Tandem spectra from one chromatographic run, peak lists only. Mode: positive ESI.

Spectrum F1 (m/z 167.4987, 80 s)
intense [over 25%]: 62.9906,78.0138,79.0216,134.9559,144.9878,150.9510. moderate [5 to 25%]: 61.0113,108.0165,138.0181,152.9666.

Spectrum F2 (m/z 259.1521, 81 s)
intense [over 25%]: 150.9506,152.9508,154.9671,170.9618,178.9457,180.9846,196.9563,198.9548,259.1513. moderate [5 to 25%]: 134.9559.

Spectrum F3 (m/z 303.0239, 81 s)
intense [over 25%]: 62.0191,165.0062,223.9431,224.9454. moderate [5 to 25%]: 61.0112,63.0223,183.0166,225.0098,241.9543,242.9568.

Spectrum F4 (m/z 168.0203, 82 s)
intense [over 25%]: 62.9906,78.0139,79.0216,108.0165,138.0181,144.9879,150.9511. moderate [5 to 25%]: 61.0114,134.9559,152.9666.

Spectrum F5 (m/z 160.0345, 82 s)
intense [over 25%]: 79.0216,80.0250,81.0174,82.0207. moderate [5 to 25%]: 80.0209,116.0051,118.0014. faint [up to 5%]: 65.9941,125.0104.

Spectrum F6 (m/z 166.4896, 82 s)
intense [over 25%]: 62.0192,62.9906,78.0139,79.0217,84.9601,123.9914,124.9909,145.9862,153.9592. moderate [5 to 25%]: 150.9510.

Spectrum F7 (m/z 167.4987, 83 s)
intense [over 25%]: 62.9906,78.0139,79.0216,134.9560,144.9878,150.9510,152.9667. moderate [5 to 25%]: 61.0113,108.0165,138.0181.

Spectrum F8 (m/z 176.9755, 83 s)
intense [over 25%]: 116.0051,117.0028. moderate [5 to 25%]: 86.0038,106.9998,107.9976,125.0104,126.0081,137.9992,146.0068,147.0046.

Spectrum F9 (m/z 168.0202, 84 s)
intense [over 25%]: 62.9905,78.0138,79.0216,108.0164,138.0180,144.9876,150.9509. moderate [5 to 25%]: 61.0113,134.9559,152.9664.

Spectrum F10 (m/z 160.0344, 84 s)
intense [over 25%]: 79.0217,80.0251,81.0175,82.0208,116.0052. moderate [5 to 25%]: 80.0210,118.0015,125.0106. faint [up to 5%]: 65.9941,117.0030.

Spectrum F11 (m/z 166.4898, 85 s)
intense [over 25%]: 62.0192,62.9906,78.0138,79.0216,84.9601,123.9913,124.9906,150.9509. moderate [5 to 25%]: 145.9859,153.9594.

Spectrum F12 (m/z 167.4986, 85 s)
intense [over 25%]: 62.9906,78.0139,79.0216,144.9878,150.9510. moderate [5 to 25%]: 61.0113,108.0165,123.9914,134.9560,152.9667.

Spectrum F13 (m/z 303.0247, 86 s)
intense [over 25%]: 62.0192,165.0070,223.9436,224.9456. moderate [5 to 25%]: 61.0113,63.0225,180.9559,225.0092,241.9541,242.9559.

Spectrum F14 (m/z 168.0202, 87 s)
intense [over 25%]: 62.9906,78.0139,79.0216,108.0165,138.0181,144.9878,150.9510,152.9666. moderate [5 to 25%]: 61.0113,134.9561.

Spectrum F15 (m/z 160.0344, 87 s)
intense [over 25%]: 79.0216,80.0250,81.0174,82.0206,116.0050. moderate [5 to 25%]: 80.0209,117.0027,118.0014,125.0104. faint [up to 5%]: 65.9941.

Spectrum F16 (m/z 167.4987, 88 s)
intense [over 25%]: 62.9906,78.0139,79.0217,144.9879,150.9511,152.9667. moderate [5 to 25%]: 61.0114,108.0166,134.9561,138.0182.

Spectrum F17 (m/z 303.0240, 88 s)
intense [over 25%]: 62.0191,165.0064,223.9434,224.9454. moderate [5 to 25%]: 55.9350,61.0113,63.0223,180.9556,225.0099,242.9565.

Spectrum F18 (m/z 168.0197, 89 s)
intense [over 25%]: 62.9904,78.0137,79.0215,108.0163,138.0179,150.9507. moderate [5 to 25%]: 61.0112,134.9557,144.9875,152.9662.

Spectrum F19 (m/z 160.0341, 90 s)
intense [over 25%]: 79.0216,80.0250,81.0174,82.0207,116.0051. moderate [5 to 25%]: 80.0209,117.0028,118.0014,125.0104. faint [up to 5%]: 63.9984.

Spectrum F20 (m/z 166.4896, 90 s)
intense [over 25%]: 62.0191,62.9905,78.0138,79.0216,84.9600,123.9913,124.9903,145.9857. moderate [5 to 25%]: 153.9589,154.9930.

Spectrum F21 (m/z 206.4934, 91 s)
intense [over 25%]: 78.0139,79.0217,128.1070,144.9879,196.9567. moderate [5 to 25%]: 61.0112,62.9906,150.9512,168.9610,178.9460.

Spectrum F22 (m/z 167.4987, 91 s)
intense [over 25%]: 62.9906,78.0139,79.0217,108.0165,134.9561,144.9879,150.9511. moderate [5 to 25%]: 61.0114,138.0181,152.9667.

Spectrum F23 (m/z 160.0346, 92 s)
intense [over 25%]: 79.0218,80.0252,81.0176,82.0209,116.0054. moderate [5 to 25%]: 80.0211,107.0002,117.0031,118.0018,125.0108.

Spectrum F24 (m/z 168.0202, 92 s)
intense [over 25%]: 62.9907,78.0140,79.0218,108.0168,138.0184,144.9881,150.9514. moderate [5 to 25%]: 123.9917,134.9563,152.9669.

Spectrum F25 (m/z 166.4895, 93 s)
intense [over 25%]: 62.0191,62.9905,78.0138,79.0216,84.9600,123.9913,124.9901,145.9856. moderate [5 to 25%]: 61.0112,150.9511.

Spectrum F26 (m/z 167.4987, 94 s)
intense [over 25%]: 62.9905,78.0138,79.0215,134.9559,144.9876,150.9509. moderate [5 to 25%]: 108.0164,123.9912,138.0179,152.9665.

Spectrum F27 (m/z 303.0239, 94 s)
intense [over 25%]: 62.0192,165.0065,223.9435,224.9461,225.0096. moderate [5 to 25%]: 63.0225,179.9535,180.9556,183.0174,242.9566.

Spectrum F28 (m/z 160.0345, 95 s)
intense [over 25%]: 79.0215,80.0249,81.0173,82.0206,116.0050. moderate [5 to 25%]: 80.0208,106.9997,117.0027,118.0012,125.0103.

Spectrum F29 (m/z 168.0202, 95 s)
intense [over 25%]: 62.9905,78.0137,79.0215,108.0163,138.0179,144.9875,150.9509. moderate [5 to 25%]: 61.0112,134.9559,152.9663.

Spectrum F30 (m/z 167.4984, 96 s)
intense [over 25%]: 62.9904,78.0137,79.0215,108.0163,144.9875,150.9507. moderate [5 to 25%]: 61.0112,123.9911,134.9558,152.9663.

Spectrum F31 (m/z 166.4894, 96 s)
intense [over 25%]: 62.0192,62.9905,78.0139,79.0217,84.9601,123.9914,124.9905,145.9859. moderate [5 to 25%]: 61.0112,150.9512.

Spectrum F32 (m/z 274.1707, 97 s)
intense [over 25%]: 90.9480,105.9171,151.9589,195.9486,213.9592. moderate [5 to 25%]: 61.0113,62.0192,118.9248,133.9483,136.9354.

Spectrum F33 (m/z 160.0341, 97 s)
intense [over 25%]: 79.0217,80.0251,81.0175,82.0208,116.0052. moderate [5 to 25%]: 80.0210,106.9999,117.0029,118.0015,125.0106.

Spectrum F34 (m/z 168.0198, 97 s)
intense [over 25%]: 62.9906,78.0139,79.0217,108.0166,134.9561,138.0182,144.9879,150.9511. moderate [5 to 25%]: 61.0114,152.9667.

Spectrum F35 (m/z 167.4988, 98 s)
intense [over 25%]: 62.9906,78.0138,79.0216,144.9877,150.9510. moderate [5 to 25%]: 108.0164,123.9913,134.9559,138.0181,152.9666.

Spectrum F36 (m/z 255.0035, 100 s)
intense [over 25%]: 98.9754,116.9858,134.9963,176.9890,194.9997. moderate [5 to 25%]: 132.9608,148.9556,176.9509,194.9614,213.0097.

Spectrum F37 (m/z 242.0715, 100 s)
intense [over 25%]: 84.9600,180.9843,181.9872,182.0506,242.0718. moderate [5 to 25%]: 85.9635,102.9703,162.9737,163.9769,199.9981.

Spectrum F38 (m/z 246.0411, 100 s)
intense [over 25%]: 98.9757,116.9860,159.0653,176.9893,185.9646,195.0000. moderate [5 to 25%]: 134.9202,134.9966,167.9537,213.0105.

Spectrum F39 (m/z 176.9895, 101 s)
intense [over 25%]: 116.0049,117.0026. moderate [5 to 25%]: 86.0037,106.9997,107.9972,125.0102,126.0079,137.9992,146.0065,147.0043.

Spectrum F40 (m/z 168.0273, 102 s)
intense [over 25%]: 62.9906,78.0139,79.0216,108.0165,134.9561,138.0182,150.9510. moderate [5 to 25%]: 116.9858,144.9879,152.9666.

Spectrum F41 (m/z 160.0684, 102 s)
intense [over 25%]: 79.0216,80.0249,81.0173,82.0206,116.0050. moderate [5 to 25%]: 80.0208,106.9996,117.0024,118.0012,125.0102.

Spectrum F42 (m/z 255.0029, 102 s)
intense [over 25%]: 98.9754,116.9857,194.9996. moderate [5 to 25%]: 132.9606,134.9964,148.9560,176.9506,176.9888,194.9618,213.0104.

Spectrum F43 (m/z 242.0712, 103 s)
intense [over 25%]: 84.9601,180.9840,181.9870,242.0709. moderate [5 to 25%]: 62.0190,85.9634,102.9704,162.9737,163.9764,182.0504.

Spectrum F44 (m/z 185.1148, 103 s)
intense [over 25%]: 185.1146. moderate [5 to 25%]: 62.0190,78.0138,79.0216,116.9715,117.9798,124.9914,144.9879,145.9867,154.9935.

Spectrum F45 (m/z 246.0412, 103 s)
intense [over 25%]: 98.9756,116.9859,159.0653,167.9543,185.9646,195.0001. moderate [5 to 25%]: 134.9200,134.9965,152.9312,176.9894.

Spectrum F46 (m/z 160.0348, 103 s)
intense [over 25%]: 79.0218,80.0252,81.0175,82.0208,116.0053. moderate [5 to 25%]: 80.0211,107.0002,117.0030,118.0015,125.0107.

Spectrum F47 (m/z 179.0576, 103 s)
intense [over 25%]: 79.0218,101.0034,116.0053,117.0030,150.9511. moderate [5 to 25%]: 61.0114,134.9562,147.0047,152.9669,168.9616.

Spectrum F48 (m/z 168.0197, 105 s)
intense [over 25%]: 62.9905,78.0138,79.0215,108.0163,138.0180,144.9876,150.9509. moderate [5 to 25%]: 123.9912,134.9559,152.9665.

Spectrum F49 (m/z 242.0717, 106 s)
intense [over 25%]: 84.9601,180.9843,181.9875. moderate [5 to 25%]: 85.9633,102.9705,162.9738,163.9767,182.9783,198.9951,199.9972.

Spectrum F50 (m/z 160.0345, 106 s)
intense [over 25%]: 79.0216,80.0250,81.0173,82.0207,116.0050. moderate [5 to 25%]: 80.0209,106.9998,117.0028,118.0013,125.0104.

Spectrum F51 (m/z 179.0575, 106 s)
intense [over 25%]: 79.0216,101.0032,116.0051,117.0028,134.9558,150.9508,152.9667. moderate [5 to 25%]: 61.0113,147.0047,168.9615.

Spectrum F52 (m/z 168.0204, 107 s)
intense [over 25%]: 62.9905,78.0138,79.0216,108.0164,138.0180,144.9877,150.9509. moderate [5 to 25%]: 61.0112,134.9559,152.9664.

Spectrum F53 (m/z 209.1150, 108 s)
intense [over 25%]: 134.9197,167.9537,185.9643,209.1141. moderate [5 to 25%]: 79.0215,105.0336,123.0441,152.9302,155.9534,186.9270.

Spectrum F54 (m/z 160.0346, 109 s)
intense [over 25%]: 79.0216,80.0250,81.0174,82.0206,116.0051. moderate [5 to 25%]: 80.0209,106.9998,117.0027,118.0014,125.0104.

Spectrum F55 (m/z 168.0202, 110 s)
intense [over 25%]: 62.9905,78.0138,79.0215,108.0164,138.0180,150.9509. moderate [5 to 25%]: 61.0113,134.9558,144.9878,152.9664.

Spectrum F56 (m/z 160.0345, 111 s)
intense [over 25%]: 79.0217,80.0251,81.0175,82.0208,116.0052. moderate [5 to 25%]: 80.0210,107.0000,117.0029,118.0015,125.0106.

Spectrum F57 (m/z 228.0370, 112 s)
intense [over 25%]: 79.0217,98.9843,127.0154,155.0468,183.0779. moderate [5 to 25%]: 163.9402,172.9521,181.9509,200.9834,218.9937.

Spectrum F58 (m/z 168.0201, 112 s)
intense [over 25%]: 62.9906,78.0138,79.0216,108.0164,138.0181,150.9510. moderate [5 to 25%]: 61.0113,134.9560,144.9877,152.9665.

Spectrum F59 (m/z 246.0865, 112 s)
intense [over 25%]: 167.9535,185.9642,205.0596. moderate [5 to 25%]: 71.9299,134.9197,152.9303,186.9285. faint [up to 5%]: 79.0212,137.9428,227.9575.

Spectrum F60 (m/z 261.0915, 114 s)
intense [over 25%]: 98.9843,127.0154,155.0467,183.0780. moderate [5 to 25%]: 192.9619,193.9702,237.9592.

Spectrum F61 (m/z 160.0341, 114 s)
intense [over 25%]: 79.0217,80.0251,81.0175,82.0207,116.0052. moderate [5 to 25%]: 80.0210,107.0000,117.0029,118.0014,125.0105.

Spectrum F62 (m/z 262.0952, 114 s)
intense [over 25%]: 98.9843,127.0155,155.0467,184.0812,193.9633. moderate [5 to 25%]: 127.0236,156.0504,183.0782,227.7804,238.9611.

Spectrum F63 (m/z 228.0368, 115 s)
intense [over 25%]: 79.0216,98.9843,127.0152,155.0465,183.0778. moderate [5 to 25%]: 146.9611,163.9399,181.9506,186.9556,204.9664.

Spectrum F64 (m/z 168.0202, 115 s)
intense [over 25%]: 62.9905,78.0138,79.0216,108.0164,138.0180,150.9509. moderate [5 to 25%]: 61.0113,134.9560,144.9877,152.9663.

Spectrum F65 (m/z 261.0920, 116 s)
intense [over 25%]: 98.9842,127.0152,155.0468,183.0776,192.9618,193.9697,237.9596. moderate [5 to 25%]: 154.9470,156.9627,172.9576.

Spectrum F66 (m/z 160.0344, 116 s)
intense [over 25%]: 79.0216,80.0250,81.0174,82.0207,116.0051. moderate [5 to 25%]: 80.0209,106.9999,117.0027,118.0013,125.0104.

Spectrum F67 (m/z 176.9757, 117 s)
intense [over 25%]: 116.0051,117.0029. moderate [5 to 25%]: 86.0040,106.9999,107.9977,125.0105,126.0084,137.9990,146.0068,147.0047.

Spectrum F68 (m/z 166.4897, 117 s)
intense [over 25%]: 62.0191,62.9905,78.0138,79.0216,84.9600,123.9915,124.9898. moderate [5 to 25%]: 102.9702,145.9860,150.9508.

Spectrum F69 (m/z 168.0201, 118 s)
intense [over 25%]: 62.9905,78.0138,79.0215,108.0164,138.0179,150.9508. moderate [5 to 25%]: 123.9913,134.9559,144.9876,152.9664.

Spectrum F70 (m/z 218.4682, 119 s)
intense [over 25%]: 159.0064. moderate [5 to 25%]: 61.0113,157.0109,200.9989.

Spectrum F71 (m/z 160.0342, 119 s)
intense [over 25%]: 79.0216,80.0250,81.0174,82.0207,116.0051. moderate [5 to 25%]: 80.0209,106.9998,117.0028,118.0013,125.0104.

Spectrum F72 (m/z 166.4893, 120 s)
intense [over 25%]: 62.0191,78.0139,79.0217,84.9601,123.9915,124.9901,150.9513. moderate [5 to 25%]: 62.9905,102.9706,153.9597.

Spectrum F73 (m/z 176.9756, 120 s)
intense [over 25%]: 116.0052,117.0030. moderate [5 to 25%]: 86.0040,95.0091,107.0000,107.9976,125.0105,126.0082,146.0070,147.0047.

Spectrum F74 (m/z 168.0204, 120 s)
intense [over 25%]: 62.9906,78.0139,79.0216,108.0165,138.0181,144.9879,150.9510. moderate [5 to 25%]: 61.0114,123.9914,152.9666.

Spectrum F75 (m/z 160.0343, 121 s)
intense [over 25%]: 79.0216,80.0250,81.0174,82.0206,116.0051. moderate [5 to 25%]: 80.0208,106.9997,117.0027,118.0013,125.0104.

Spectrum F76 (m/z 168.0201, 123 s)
intense [over 25%]: 62.9905,78.0138,79.0216,108.0164,138.0180,144.9878,150.9508,152.9665. moderate [5 to 25%]: 61.0113,134.9559.

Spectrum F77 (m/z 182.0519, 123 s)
intense [over 25%]: 159.0064. moderate [5 to 25%]: 61.0112,79.0216,152.0501,161.0550. faint [up to 5%]: 143.0451,143.9825,158.9530.

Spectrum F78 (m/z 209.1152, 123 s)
intense [over 25%]: 185.9641. moderate [5 to 25%]: 79.0217,79.0547,105.0335,134.9198,152.9302,167.9535,177.0406,191.1029,209.1143.

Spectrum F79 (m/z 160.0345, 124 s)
intense [over 25%]: 79.0216,80.0250,81.0174,82.0207,116.0051. moderate [5 to 25%]: 80.0209,106.9998,117.0027,118.0014,125.0104.

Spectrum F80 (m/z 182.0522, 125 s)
intense [over 25%]: 159.0066. moderate [5 to 25%]: 56.9655,61.0113,79.0216,113.9637,122.0488,131.0539,131.9739,152.0506,161.0556.

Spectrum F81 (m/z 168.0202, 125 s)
intense [over 25%]: 62.9906,78.0138,79.0216,108.0165,138.0181,144.9879,150.9510. moderate [5 to 25%]: 123.9913,134.9560,152.9665.

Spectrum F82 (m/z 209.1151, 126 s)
intense [over 25%]: 134.9195,167.9544,185.9641,209.1144. moderate [5 to 25%]: 79.0218,105.0336,123.0440,152.9301,155.9531,191.1038.

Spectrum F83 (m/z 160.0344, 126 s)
intense [over 25%]: 79.0217,81.0174,82.0207,116.0051. moderate [5 to 25%]: 80.0209,80.0250,106.9999,117.0029,118.0014,125.0105.

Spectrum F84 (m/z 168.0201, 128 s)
intense [over 25%]: 62.9906,78.0139,79.0217,108.0165,138.0182,150.9510. moderate [5 to 25%]: 123.9913,134.9561,144.9879,152.9667.

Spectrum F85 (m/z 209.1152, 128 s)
intense [over 25%]: 185.9638. moderate [5 to 25%]: 79.0216,105.0332,123.0436,134.9196,152.9302,167.9535,186.9280,191.1039,209.1145.

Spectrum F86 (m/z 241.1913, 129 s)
intense [over 25%]: 84.9599,162.9732,180.9837. moderate [5 to 25%]: 102.9701,198.9943.

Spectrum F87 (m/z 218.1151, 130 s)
intense [over 25%]: 159.0066,218.1152. moderate [5 to 25%]: 61.0113,84.9601,132.9603,148.9560,157.0104,166.9656,180.9849,194.9611.

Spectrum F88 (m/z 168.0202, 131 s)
intense [over 25%]: 62.9905,78.0138,79.0216,108.0164,138.0181,150.9509. moderate [5 to 25%]: 123.9913,134.9559,144.9880,152.9664.

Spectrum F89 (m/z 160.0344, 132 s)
intense [over 25%]: 81.0173,116.0050. moderate [5 to 25%]: 79.0216,80.0208,80.0249,82.0206,106.9998,117.0025,118.0013,125.0103.

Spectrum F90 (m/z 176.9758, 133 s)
intense [over 25%]: 116.0051,117.0028. moderate [5 to 25%]: 86.0038,106.9998,107.9974,125.0104,126.0080,137.9992,146.0066,147.0046.

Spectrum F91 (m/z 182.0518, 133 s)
intense [over 25%]: 159.0065. moderate [5 to 25%]: 61.0114,79.0215,113.9636,131.9743. faint [up to 5%]: 152.0502,161.0559.

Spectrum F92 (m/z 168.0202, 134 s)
intense [over 25%]: 62.9905,78.0138,79.0216,108.0165,138.0180,150.9510. moderate [5 to 25%]: 123.9912,134.9558,144.9878,152.9665.

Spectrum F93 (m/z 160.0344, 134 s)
intense [over 25%]: 81.0173,116.0050. moderate [5 to 25%]: 79.0216,80.0209,80.0249,82.0206,106.9998,117.0027,118.0014,125.0104.

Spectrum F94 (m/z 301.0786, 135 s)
intense [over 25%]: 62.0191,223.9434. moderate [5 to 25%]: 71.9300,72.9377,90.9482,151.9588,161.9428,179.9536,241.0734,241.9538.

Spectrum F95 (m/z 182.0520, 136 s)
intense [over 25%]: 159.0064. moderate [5 to 25%]: 61.0113,79.0216,113.9633. faint [up to 5%]: 158.9530.

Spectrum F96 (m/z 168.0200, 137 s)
intense [over 25%]: 62.9905,78.0138,79.0215,108.0163,123.9913,138.0179,150.9509. moderate [5 to 25%]: 61.0112,124.9912,134.9558.

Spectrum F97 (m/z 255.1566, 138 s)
intense [over 25%]: 194.9611,255.1561. moderate [5 to 25%]: 79.0215,132.9608,133.9592,148.9557,150.9711,166.9663,176.9512,195.9597.

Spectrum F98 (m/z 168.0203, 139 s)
intense [over 25%]: 62.9905,78.0138,79.0216,108.0164,123.9913,124.9915,138.0181,144.9878,150.9509. moderate [5 to 25%]: 152.9665.

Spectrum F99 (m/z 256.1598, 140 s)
intense [over 25%]: 134.9559,150.9509,152.9666,168.9612,178.9458,196.9564. moderate [5 to 25%]: 79.0215,133.9591,195.9591,256.1589.

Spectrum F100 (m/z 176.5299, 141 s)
intense [over 25%]: 116.0051. moderate [5 to 25%]: 106.9998,117.0027,125.0104,137.0014,146.0067. faint [up to 5%]: 86.0039,95.0090.

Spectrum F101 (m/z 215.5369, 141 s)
intense [over 25%]: 134.9785,152.9890,163.0388,165.0217,174.0270. moderate [5 to 25%]: 56.9653,70.9809,164.0419,167.0046,170.9995.

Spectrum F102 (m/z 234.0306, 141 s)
intense [over 25%]: 152.9892,163.0387,165.0216,174.0271. moderate [5 to 25%]: 56.9655,57.0341,134.9787,144.0256,164.0419,167.0043.

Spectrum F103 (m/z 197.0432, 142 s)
intense [over 25%]: 116.0050,146.0067,163.0387,164.0420,165.0438,174.0270. moderate [5 to 25%]: 125.0104,134.9785,152.9891,165.0223.

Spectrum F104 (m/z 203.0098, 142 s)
intense [over 25%]: 163.0387. moderate [5 to 25%]: 133.0283,134.9557,135.0432,150.9507,152.9663,164.0421,164.9667,168.9612,182.9766.

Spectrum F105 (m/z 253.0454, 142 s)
intense [over 25%]: 163.0388,223.0438. moderate [5 to 25%]: 56.9655,70.9812,135.0435,151.9747,164.0420,214.0383,232.0494,251.0223.

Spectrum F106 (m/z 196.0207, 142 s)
intense [over 25%]: 163.0388,164.0422. moderate [5 to 25%]: 116.0051,146.0068. faint [up to 5%]: 61.0113,90.9479,151.9588.

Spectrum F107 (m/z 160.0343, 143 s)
intense [over 25%]: 116.0051. moderate [5 to 25%]: 79.0216,80.0250,81.0174,82.0206,86.0038,106.9998,117.0026,118.0013,125.0103.

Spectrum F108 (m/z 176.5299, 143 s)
intense [over 25%]: 116.0051. moderate [5 to 25%]: 106.9999,117.0027,125.0104,146.0068,163.0388. faint [up to 5%]: 86.0039,95.0091,137.0015.

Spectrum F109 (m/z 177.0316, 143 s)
intense [over 25%]: 116.0051,117.0029,163.0388. moderate [5 to 25%]: 86.0040,106.9999,125.0104,126.0083,146.0067,147.0048,152.9894.

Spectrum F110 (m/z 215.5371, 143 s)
intense [over 25%]: 152.9892,163.0388,165.0219,174.0271. moderate [5 to 25%]: 56.9655,70.9810,134.9786,164.0423,167.0049,171.0001.

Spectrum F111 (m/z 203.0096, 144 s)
intense [over 25%]: 163.0388,182.9777. moderate [5 to 25%]: 61.0114,134.9559,150.9509,152.9668,164.0425,164.9661,168.9614,179.9545.

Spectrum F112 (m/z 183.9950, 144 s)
intense [over 25%]: 79.0216,123.9914,144.9878,150.9510,161.0020,163.0390,168.9615. moderate [5 to 25%]: 62.0191,114.9863,134.9564.

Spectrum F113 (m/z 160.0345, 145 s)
intense [over 25%]: 116.0053. moderate [5 to 25%]: 79.0217,80.0251,81.0175,82.0208,86.0041,107.0000,117.0029,118.0014,125.0106.

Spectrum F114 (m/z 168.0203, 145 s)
intense [over 25%]: 62.9907,78.0139,79.0217,108.0166,123.9917,124.9916,134.9561,138.0183,150.9512,152.9666.

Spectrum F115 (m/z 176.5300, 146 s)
intense [over 25%]: 116.0051. moderate [5 to 25%]: 106.9999,117.0028,125.0104,137.0014,146.0068. faint [up to 5%]: 86.0039,95.0091,147.0046.

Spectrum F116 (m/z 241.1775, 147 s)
intense [over 25%]: 84.9600,180.9839. moderate [5 to 25%]: 102.9703,162.9734,198.9945.

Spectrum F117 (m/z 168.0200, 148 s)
intense [over 25%]: 62.9905,78.0138,79.0216,108.0164,123.9912,124.9915,138.0179,150.9510. moderate [5 to 25%]: 61.0113,134.9556.

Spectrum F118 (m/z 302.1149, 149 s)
intense [over 25%]: 62.0191,223.9434. moderate [5 to 25%]: 55.9351,71.9298,90.9478,151.9587,161.9430,179.9536,241.9539. faint [up to 5%]: 72.9377.

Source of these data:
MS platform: LTQ Orbitrap
Run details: material: pure plant-derived natural compound; run type: standard; method: pos ionization mode, LTQ Orbitrap
Study: MSMS-Chooser-[PF017796-01]
